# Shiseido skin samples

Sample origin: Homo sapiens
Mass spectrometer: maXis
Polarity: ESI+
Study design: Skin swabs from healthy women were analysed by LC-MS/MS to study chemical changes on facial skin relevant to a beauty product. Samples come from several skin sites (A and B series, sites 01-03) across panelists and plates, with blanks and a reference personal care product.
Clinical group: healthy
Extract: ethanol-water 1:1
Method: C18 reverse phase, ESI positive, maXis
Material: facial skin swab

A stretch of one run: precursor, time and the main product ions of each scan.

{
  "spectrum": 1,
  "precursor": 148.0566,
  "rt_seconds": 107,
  "peaks": [[97.9889, 0.19], [105.0399, 0.55], [114.0436, 0.60], [115.0122, 0.24], [131.0759, 0.31], [132.9571, 0.19], [135.0489, 0.31], [139.0510, 1.00], [148.0560, 0.60]]
}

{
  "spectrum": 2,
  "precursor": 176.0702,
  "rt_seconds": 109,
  "peaks": [[87.0427, 0.19], [116.0047, 0.32], [131.0709, 0.51], [131.9733, 0.21], [146.9659, 0.26], [156.9755, 0.20], [157.9585, 0.19], [159.9803, 0.29], [160.0795, 0.22], [176.0705, 1.00]]
}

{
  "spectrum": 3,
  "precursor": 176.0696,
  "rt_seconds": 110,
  "peaks": [[104.9821, 0.05], [106.9903, 0.06], [124.9949, 0.06], [130.9985, 0.07], [154.0562, 0.18], [154.0832, 0.10], [157.0837, 0.08], [158.0042, 0.14], [163.0270, 0.04], [176.0705, 1.00]]
}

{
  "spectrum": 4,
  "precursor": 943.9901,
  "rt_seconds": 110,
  "peaks": [[134.0198, 0.10], [201.0865, 0.10], [347.9297, 0.15], [386.3692, 0.14], [480.4789, 0.09], [528.8602, 0.07], [709.3668, 0.11], [715.5377, 0.08], [852.2404, 0.08], [944.0018, 1.00]]
}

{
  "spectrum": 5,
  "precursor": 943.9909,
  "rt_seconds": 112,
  "peaks": [[392.8257, 0.09], [646.8055, 0.06], [671.0357, 0.05], [706.0509, 0.07], [760.8855, 0.07], [810.0118, 0.07], [897.5942, 0.09], [902.0101, 0.08], [941.5059, 0.08], [943.9886, 1.00]]
}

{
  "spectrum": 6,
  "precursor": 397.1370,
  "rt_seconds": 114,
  "peaks": [[219.0547, 0.02], [263.0801, 0.07], [281.0931, 0.03], [307.1037, 0.12], [351.1328, 1.00], [352.1353, 0.13], [353.1395, 0.03]]
}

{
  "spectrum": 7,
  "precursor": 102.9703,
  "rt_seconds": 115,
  "peaks": [[84.9593, 0.55], [88.0218, 1.00], [97.0290, 0.30], [102.9707, 0.18]]
}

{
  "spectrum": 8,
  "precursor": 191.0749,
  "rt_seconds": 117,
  "peaks": [[125.9851, 0.14], [138.0438, 0.10], [143.9978, 0.06], [144.0977, 0.14], [145.0413, 0.08], [147.0494, 0.31], [150.9499, 0.06], [160.0552, 0.27], [170.0253, 0.08], [191.0760, 1.00]]
}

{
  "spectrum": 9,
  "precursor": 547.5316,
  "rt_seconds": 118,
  "peaks": [[106.0486, 1.00], [151.0277, 0.57], [245.0720, 0.74], [276.1063, 0.66], [357.0780, 0.74], [388.8936, 0.60], [402.9743, 0.66], [410.9760, 0.71], [479.6686, 0.66], [527.0040, 0.83]]
}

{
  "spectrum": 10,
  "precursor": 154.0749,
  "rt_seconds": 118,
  "peaks": [[106.9905, 0.14], [109.0984, 0.15], [121.0322, 0.13], [133.0118, 0.15], [136.1055, 0.16], [136.9535, 0.11], [151.0205, 0.17], [154.0784, 1.00]]
}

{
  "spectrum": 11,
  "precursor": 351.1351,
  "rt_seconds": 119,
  "peaks": [[171.0365, 0.07], [191.0583, 0.12], [209.0688, 0.05], [219.0524, 0.18], [237.0623, 0.27], [273.0641, 0.06], [307.1053, 0.10], [307.1434, 0.17], [333.0227, 0.05], [351.1373, 1.00]]
}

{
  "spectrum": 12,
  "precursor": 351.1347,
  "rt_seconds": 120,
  "peaks": [[101.0583, 0.07], [133.0208, 0.07], [215.0859, 0.07], [219.0542, 0.22], [237.0637, 0.29], [255.0467, 0.17], [307.0973, 0.07], [307.1414, 0.24], [349.1795, 0.17], [351.1398, 1.00]]
}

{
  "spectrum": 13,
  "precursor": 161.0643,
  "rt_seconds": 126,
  "peaks": [[104.9868, 0.01], [117.0397, 0.03], [126.0435, 0.05], [127.9946, 0.01], [139.0516, 0.18], [144.0037, 0.01], [145.0162, 0.01], [148.0553, 0.04], [149.0590, 0.01], [161.0645, 1.00]]
}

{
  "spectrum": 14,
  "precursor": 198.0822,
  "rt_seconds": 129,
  "peaks": [[139.0503, 0.04], [140.0402, 0.03], [145.0541, 0.05], [154.0554, 0.12], [154.1288, 0.05], [155.0614, 0.05], [174.9828, 0.06], [176.0696, 0.23], [193.0357, 0.06], [198.0826, 1.00]]
}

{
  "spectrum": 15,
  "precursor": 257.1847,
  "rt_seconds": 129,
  "peaks": [[90.0843, 0.24], [93.0805, 0.27], [156.0897, 0.17], [166.9978, 0.20], [167.1005, 0.17], [212.2171, 0.25], [239.1448, 0.27], [240.1253, 0.23], [240.1558, 0.39], [257.1872, 1.00]]
}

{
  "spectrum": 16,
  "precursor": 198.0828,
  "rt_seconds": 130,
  "peaks": [[132.0418, 0.02], [134.0318, 0.02], [145.0547, 0.02], [154.0566, 0.12], [155.0595, 0.02], [167.0685, 0.02], [176.0687, 0.25], [189.0415, 0.02], [189.0813, 0.02], [198.0827, 1.00]]
}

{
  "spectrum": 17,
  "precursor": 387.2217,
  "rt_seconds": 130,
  "peaks": [[101.0587, 0.10], [133.0904, 0.06], [145.0864, 0.26], [207.1214, 0.12], [219.1271, 0.12], [225.1358, 0.12], [264.1487, 0.06], [325.1823, 0.06], [344.6742, 0.07], [387.2210, 1.00]]
}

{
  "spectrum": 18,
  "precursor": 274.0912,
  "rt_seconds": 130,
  "peaks": [[113.0234, 1.00], [138.0549, 0.69], [153.0450, 0.20], [182.1160, 0.20], [184.0601, 0.63], [185.0417, 0.64], [186.0725, 0.28], [198.1446, 0.26], [257.0482, 0.25], [274.0879, 0.82]]
}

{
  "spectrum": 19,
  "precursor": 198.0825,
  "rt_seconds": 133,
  "peaks": [[132.0421, 0.01], [141.0475, 0.02], [145.0241, 0.02], [145.0514, 0.02], [154.0565, 0.09], [167.0652, 0.01], [176.0719, 0.14], [177.0713, 0.02], [193.0376, 0.02], [198.0830, 1.00]]
}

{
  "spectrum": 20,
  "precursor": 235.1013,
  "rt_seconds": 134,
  "peaks": [[123.0366, 0.02], [151.0275, 0.03], [182.0676, 0.11], [191.0505, 0.03], [191.0796, 0.03], [204.0849, 0.07], [209.0692, 0.04], [213.0855, 0.09], [219.0543, 0.07], [235.1017, 1.00]]
}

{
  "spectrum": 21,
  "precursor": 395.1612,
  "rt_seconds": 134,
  "peaks": [[207.0527, 0.07], [263.0797, 0.11], [267.0700, 0.05], [301.9128, 0.06], [312.0681, 0.04], [312.8676, 0.05], [326.1327, 0.06], [351.1431, 0.04], [353.1433, 0.05], [395.1644, 1.00]]
}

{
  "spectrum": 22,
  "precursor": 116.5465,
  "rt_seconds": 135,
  "peaks": [[76.0266, 0.91], [98.9559, 1.00]]
}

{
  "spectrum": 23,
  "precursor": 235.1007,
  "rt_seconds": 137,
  "peaks": [[145.0487, 0.04], [154.0654, 0.05], [160.0565, 0.07], [160.1267, 0.03], [167.0626, 0.05], [182.0668, 0.17], [204.0821, 0.09], [209.0620, 0.05], [217.1023, 0.05], [235.1012, 1.00]]
}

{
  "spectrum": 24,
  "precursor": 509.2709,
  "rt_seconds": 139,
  "peaks": [[161.0636, 0.06], [183.0775, 1.00], [184.0811, 0.03], [346.1761, 0.14], [346.6745, 0.05], [347.1764, 0.02]]
}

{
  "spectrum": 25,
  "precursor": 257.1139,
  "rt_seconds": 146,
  "peaks": [[123.0999, 0.04], [160.0593, 0.09], [167.0641, 0.16], [176.0705, 0.09], [182.0719, 0.18], [204.0820, 0.25], [205.0913, 0.05], [211.0951, 0.05], [239.1505, 0.08], [257.1168, 1.00]]
}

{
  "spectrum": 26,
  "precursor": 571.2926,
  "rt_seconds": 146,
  "peaks": [[200.0965, 0.05], [205.0918, 1.00], [207.0500, 0.08], [233.0690, 0.07], [371.2274, 0.05], [390.2085, 0.13], [395.1832, 0.05], [425.1564, 0.06], [439.1327, 0.05], [571.2916, 0.59]]
}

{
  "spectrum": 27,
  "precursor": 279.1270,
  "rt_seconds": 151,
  "peaks": [[86.0976, 0.12], [167.0639, 0.09], [182.0685, 0.08], [189.0773, 0.04], [204.0822, 0.11], [211.0919, 0.03], [219.0549, 0.05], [226.0970, 0.05], [237.0702, 0.04], [279.1286, 1.00]]
}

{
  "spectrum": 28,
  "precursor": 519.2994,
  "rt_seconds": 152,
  "peaks": [[101.0604, 0.07], [133.0860, 0.24], [145.0867, 0.08], [146.0885, 0.06], [177.1116, 0.07], [189.1110, 0.11], [233.1422, 0.04], [313.1817, 0.06], [517.2776, 0.05], [519.2993, 1.00]]
}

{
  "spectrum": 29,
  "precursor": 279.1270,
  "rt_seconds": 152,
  "peaks": [[167.0631, 0.10], [182.0687, 0.17], [189.0773, 0.11], [204.0827, 0.61], [211.0919, 0.11], [226.0960, 0.13], [233.0953, 0.09], [237.0647, 0.18], [248.1059, 0.11], [279.1268, 1.00]]
}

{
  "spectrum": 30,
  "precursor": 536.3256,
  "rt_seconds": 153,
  "peaks": [[101.0588, 0.09], [181.0506, 0.12], [207.1456, 0.10], [479.2131, 0.11], [499.1476, 0.12], [502.7307, 0.09], [519.3021, 1.00], [520.3096, 0.38], [534.7571, 0.10], [536.3333, 0.42]]
}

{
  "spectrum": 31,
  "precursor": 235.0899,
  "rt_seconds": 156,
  "peaks": [[147.0350, 0.29], [159.0463, 0.37], [173.0463, 0.29], [179.0031, 0.26], [182.0648, 0.30], [189.0404, 0.43], [205.0148, 0.67], [209.0655, 0.42], [219.0531, 0.66], [235.0892, 1.00]]
}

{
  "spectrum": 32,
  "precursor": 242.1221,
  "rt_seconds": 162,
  "peaks": [[89.0576, 0.55], [123.0230, 0.64], [133.0851, 0.23], [144.0695, 0.72], [176.0802, 0.67], [194.0722, 0.23], [203.0025, 0.86], [217.0933, 0.54], [219.0815, 1.00], [221.0259, 0.35]]
}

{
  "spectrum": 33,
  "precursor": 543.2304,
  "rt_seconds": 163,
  "peaks": [[207.0611, 0.08], [233.0667, 0.20], [249.1140, 0.38], [259.0780, 0.11], [277.0913, 0.12], [310.0626, 0.09], [435.1949, 0.08], [497.2262, 1.00], [498.2324, 0.21], [499.0007, 0.08]]
}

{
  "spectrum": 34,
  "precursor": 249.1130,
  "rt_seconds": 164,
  "peaks": [[159.0833, 0.11], [173.0587, 0.07], [175.0643, 0.06], [180.9796, 0.06], [187.0756, 0.07], [189.0983, 0.06], [191.1025, 0.08], [205.0927, 0.06], [227.1045, 0.11], [249.1151, 1.00]]
}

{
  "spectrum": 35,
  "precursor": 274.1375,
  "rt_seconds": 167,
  "peaks": [[131.0285, 0.16], [176.0826, 0.16], [193.0635, 0.32], [219.0824, 0.25], [220.0937, 0.16], [251.1096, 0.15], [257.0388, 0.26], [264.1178, 0.16], [272.1324, 0.31], [274.1390, 1.00]]
}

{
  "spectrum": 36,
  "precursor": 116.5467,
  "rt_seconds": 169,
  "peaks": [[96.0324, 0.44], [105.0384, 1.00], [111.1014, 0.23], [114.0446, 0.77]]
}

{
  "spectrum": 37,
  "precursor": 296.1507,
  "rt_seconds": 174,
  "peaks": [[99.0457, 0.27], [104.0266, 0.24], [108.0508, 0.25], [112.0470, 0.23], [172.0287, 0.24], [202.1075, 0.30], [205.1038, 0.23], [227.1491, 0.23], [241.1220, 0.24], [296.1478, 1.00]]
}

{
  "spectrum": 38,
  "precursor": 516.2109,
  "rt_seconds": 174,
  "peaks": [[292.0847, 0.08], [310.0948, 0.65], [328.1073, 1.00], [329.1113, 0.14], [346.1170, 0.28], [382.1176, 0.13], [400.1263, 0.54], [401.1315, 0.09], [444.1895, 0.13], [516.2122, 0.65]]
}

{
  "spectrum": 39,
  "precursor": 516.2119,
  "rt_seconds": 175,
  "peaks": [[214.0742, 0.08], [310.0942, 0.61], [328.1056, 1.00], [329.1087, 0.11], [346.1170, 0.25], [382.1167, 0.16], [400.1267, 0.50], [401.1270, 0.12], [444.1883, 0.12], [516.2117, 0.69]]
}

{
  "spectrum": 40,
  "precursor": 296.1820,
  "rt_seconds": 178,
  "peaks": [[89.0571, 0.62], [95.0848, 0.29], [108.0780, 0.37], [133.0848, 1.00], [134.0927, 0.32], [177.1112, 0.45], [196.1206, 0.30], [216.1226, 0.49], [273.2072, 0.33], [278.1393, 0.29]]
}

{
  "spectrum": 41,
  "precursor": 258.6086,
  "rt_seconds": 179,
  "peaks": [[87.0287, 0.13], [105.0412, 0.38], [114.0449, 0.25], [153.0272, 0.13], [166.0700, 0.18], [191.0575, 0.60], [209.0726, 0.25], [237.0631, 0.22], [254.1394, 1.00], [255.1400, 0.17]]
}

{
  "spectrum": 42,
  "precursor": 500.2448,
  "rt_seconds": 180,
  "peaks": [[119.0703, 0.10], [328.0913, 0.11], [366.1497, 1.00], [367.1494, 0.15], [368.1336, 0.10], [408.0035, 0.10], [412.8850, 0.14], [434.1565, 0.10], [440.8912, 0.11], [468.2891, 0.10]]
}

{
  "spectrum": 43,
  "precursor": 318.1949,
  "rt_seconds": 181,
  "peaks": [[89.0600, 1.00], [107.0707, 0.12], [133.0856, 1.00], [134.0901, 0.10], [155.1001, 0.12], [177.1109, 0.69], [178.1135, 0.06], [216.0877, 0.07], [221.1380, 0.17], [283.1740, 0.21]]
}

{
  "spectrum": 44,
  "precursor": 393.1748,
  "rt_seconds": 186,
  "peaks": [[189.0416, 0.12], [207.0549, 0.16], [233.0688, 0.18], [251.0798, 0.24], [277.0924, 0.19], [359.1837, 0.27], [359.6859, 0.18], [370.1733, 1.00], [370.6758, 0.38], [371.1791, 0.10]]
}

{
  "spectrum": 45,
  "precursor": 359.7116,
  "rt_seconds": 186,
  "peaks": [[89.0604, 0.81], [133.0841, 1.00], [177.1115, 0.78], [188.1054, 0.40], [233.0684, 0.52], [263.0792, 0.62], [277.0953, 0.44], [283.1812, 0.36], [337.1657, 0.58], [351.1993, 0.66]]
}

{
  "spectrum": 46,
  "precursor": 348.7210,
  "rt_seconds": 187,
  "peaks": [[89.0598, 0.37], [133.0863, 1.00], [166.0939, 0.09], [177.1115, 0.39], [199.1243, 0.10], [239.1486, 0.09], [249.0944, 0.07], [255.0476, 0.09], [271.1144, 0.09], [347.1623, 0.17]]
}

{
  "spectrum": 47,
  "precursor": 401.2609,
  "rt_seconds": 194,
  "peaks": [[89.0598, 0.50], [133.0849, 1.00], [177.1110, 0.41], [189.0417, 0.20], [210.1235, 0.19], [237.0625, 0.16], [254.1427, 0.15], [381.1963, 0.22], [395.2260, 0.34], [395.7306, 0.18]]
}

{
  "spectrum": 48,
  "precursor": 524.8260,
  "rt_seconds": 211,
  "peaks": [[89.0606, 0.39], [124.0816, 0.09], [131.0731, 0.08], [133.0865, 1.00], [175.0951, 0.11], [177.1118, 0.43], [188.1041, 0.10], [221.1359, 0.19], [232.1294, 0.11], [327.1990, 0.10]]
}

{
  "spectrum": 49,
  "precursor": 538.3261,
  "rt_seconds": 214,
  "peaks": [[87.0464, 0.17], [89.0591, 0.23], [111.0741, 0.15], [133.0857, 1.00], [133.9682, 0.17], [177.1103, 0.58], [184.0604, 0.21], [327.2013, 0.13], [393.8576, 0.15], [522.8890, 0.14]]
}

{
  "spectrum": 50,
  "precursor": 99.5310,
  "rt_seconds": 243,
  "peaks": [[96.0104, 1.00]]
}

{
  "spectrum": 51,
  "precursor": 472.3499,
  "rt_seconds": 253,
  "peaks": [[117.0918, 0.48], [159.0703, 0.41], [161.1180, 0.35], [251.0945, 0.51], [277.1009, 0.36], [339.2852, 0.38], [365.1512, 0.38], [447.2428, 0.35], [470.6835, 0.52], [472.3477, 1.00]]
}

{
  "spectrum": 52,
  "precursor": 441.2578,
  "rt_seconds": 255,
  "peaks": [[103.0760, 0.22], [147.0993, 0.20], [157.0790, 0.28], [162.1019, 0.20], [177.1130, 0.27], [209.0862, 0.27], [245.0931, 0.18], [296.0918, 0.20], [438.7613, 0.20], [441.2550, 1.00]]
}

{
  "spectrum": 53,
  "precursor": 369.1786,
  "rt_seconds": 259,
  "peaks": [[156.0780, 0.35], [175.0826, 0.12], [184.0752, 0.69], [184.9406, 0.11], [212.0711, 1.00], [213.0738, 0.17], [295.8810, 0.11], [331.9424, 0.12], [351.1772, 0.10], [369.1796, 0.74]]
}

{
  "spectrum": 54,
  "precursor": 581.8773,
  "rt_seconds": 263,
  "peaks": [[103.0762, 1.00], [117.0914, 0.40], [133.0886, 0.45], [134.0886, 0.14], [147.1006, 0.51], [177.1110, 0.66], [217.1273, 0.15], [297.1947, 0.16], [579.3652, 0.31], [580.3408, 0.37]]
}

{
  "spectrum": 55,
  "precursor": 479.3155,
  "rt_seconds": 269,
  "peaks": [[87.0442, 0.24], [103.0757, 1.00], [117.0906, 0.58], [131.1118, 0.17], [133.0864, 0.69], [147.1012, 0.44], [176.1013, 0.20], [177.1130, 0.74], [191.1262, 0.18], [477.2796, 0.27]]
}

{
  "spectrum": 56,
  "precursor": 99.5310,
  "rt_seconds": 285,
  "peaks": [[88.0216, 0.46], [91.0273, 0.22], [97.0277, 1.00]]
}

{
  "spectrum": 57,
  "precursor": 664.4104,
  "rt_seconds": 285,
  "peaks": [[103.0761, 1.00], [117.0931, 0.58], [133.0827, 0.41], [147.1014, 0.76], [161.1179, 0.42], [177.1124, 0.27], [191.1291, 0.24], [224.1312, 0.28], [246.1535, 0.20], [661.8913, 0.19]]
}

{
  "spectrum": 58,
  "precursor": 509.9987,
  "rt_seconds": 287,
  "peaks": [[87.0417, 0.19], [103.0750, 0.94], [117.0855, 0.20], [133.0849, 0.84], [147.1013, 0.44], [162.1048, 0.26], [177.1116, 0.72], [221.1367, 0.20], [498.4962, 0.47], [507.4927, 1.00]]
}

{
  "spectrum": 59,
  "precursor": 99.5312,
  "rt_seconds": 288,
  "peaks": [[82.9792, 0.05], [88.0238, 0.86], [88.0609, 0.07], [97.0287, 1.00]]
}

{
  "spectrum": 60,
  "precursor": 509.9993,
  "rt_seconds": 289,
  "peaks": [[95.0085, 0.27], [103.0772, 0.24], [133.0856, 0.54], [177.1130, 0.87], [189.0417, 0.25], [243.1344, 0.29], [260.9459, 0.26], [498.4926, 0.92], [507.5019, 1.00], [507.9970, 0.30]]
}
